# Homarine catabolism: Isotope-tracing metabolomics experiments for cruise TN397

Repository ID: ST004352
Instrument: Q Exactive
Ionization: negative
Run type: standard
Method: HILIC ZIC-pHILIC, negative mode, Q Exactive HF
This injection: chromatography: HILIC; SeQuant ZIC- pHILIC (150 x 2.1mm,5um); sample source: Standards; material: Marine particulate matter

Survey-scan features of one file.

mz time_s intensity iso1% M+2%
118.926 1025 5.1e4 - -
121.059 1025 5.0e4 - -
144.020 1025 4.2e4 - -
147.056 1026 5.9e4 - -
208.950 1026 4.8e4 - -
117.928 1028 1.9e5 - -
205.160 1028 7.2e4 - -
228.070 1028 5.8e4 - -
107.037 1029 1.1e5 - -
213.089 1029 7.9e4 - -
243.100 1029 6.7e4 - -
207.089 1029 5.8e4 - -
115.050 1029 5.7e4 - -
190.062 1029 5.6e4 - -
185.046 1029 5.4e4 - -
164.065 1029 5.3e4 - -
242.105 1029 4.9e4 - -
122.024 1029 4.5e4 - -
149.083 1029 4.5e4 - -
177.041 1032 8.2e4 - -
134.055 1032 5.4e4 - -
206.068 1032 5.3e4 - -
109.003 1032 4.5e4 - -
96.032 1032 4.2e4 - -
199.170 1032 4.1e4 - -
203.057 1033 5.8e4 - -
61.027 1033 9.8e4 - -
80.024 1034 9.5e4 - -
85.040 1034 8.4e4 - -
172.070 1034 5.8e4 - -
241.085 1034 4.8e4 - -
113.023 1034 4.8e4 - -
103.029 1034 4.2e4 - -
185.083 1035 1.2e5 - -
61.027 1035 1.1e5 - -
127.014 1035 4.4e4 - -
61.004 1036 1.0e5 - -
197.083 1036 4.4e4 - -
213.089 1037 1.0e5 - -
148.062 1037 8.6e4 - -
141.030 1037 6.5e4 - -
125.071 1037 5.5e4 - -
135.038 1037 5.3e4 - -
152.082 1037 4.4e4 - -
213.074 1038 9.1e4 - -
168.041 1038 4.3e4 - -
61.001 1040 3.0e5 - -
92.013 1041 6.4e4 - -
107.060 1041 5.1e4 - -
229.084 1042 5.8e4 - -
180.041 1044 4.0e4 - -
167.057 1044 7.0e4 - -
107.037 1045 8.5e4 - -
94.994 1045 4.0e4 - -
129.045 1047 4.2e4 - -
214.081 1048 6.6e4 - -
123.067 1048 4.2e4 - -
143.071 1049 6.0e4 - -
99.044 1049 5.5e4 - -
199.170 1050 4.2e4 - -
138.066 1051 3.0e5 - -
93.020 1051 7.5e4 - -
226.073 1051 7.0e4 - -
243.100 1051 5.4e4 - -
242.105 1051 5.0e4 - -
114.055 1051 4.9e4 - -
186.078 1052 3.2e5 - -
137.046 1052 1.5e5 - -
191.093 1052 1.1e5 - -
172.976 1052 8.3e4 - -
149.035 1052 7.2e4 - -
155.046 1052 7.1e4 - -
164.065 1052 7.1e4 - -
112.014 1052 6.3e4 - -
116.034 1052 5.9e4 - -
168.041 1052 5.8e4 - -
141.030 1052 5.7e4 - -
112.051 1052 5.4e4 - -
127.014 1052 5.3e4 - -
144.020 1052 4.5e4 - -
191.057 1053 1.2e5 - -
68.024 1053 8.9e4 - -
141.066 1053 7.6e4 - -
218.068 1053 7.0e4 - -
132.039 1053 6.7e4 - -
241.085 1053 6.7e4 - -
156.942 1053 6.6e4 - -
165.041 1053 6.2e4 - -
232.084 1053 6.1e4 - -
139.062 1053 5.4e4 - -
255.100 1053 5.0e4 - -
191.975 1054 8.8e4 - -
201.089 1054 6.6e4 - -
137.071 1054 4.5e4 - -
61.027 1055 8.9e4 - -
146.046 1055 7.0e4 - -
188.094 1055 6.1e4 - -
82.960 1055 5.9e4 - -
208.950 1055 5.1e4 - -
214.080 1055 9.6e4 - -
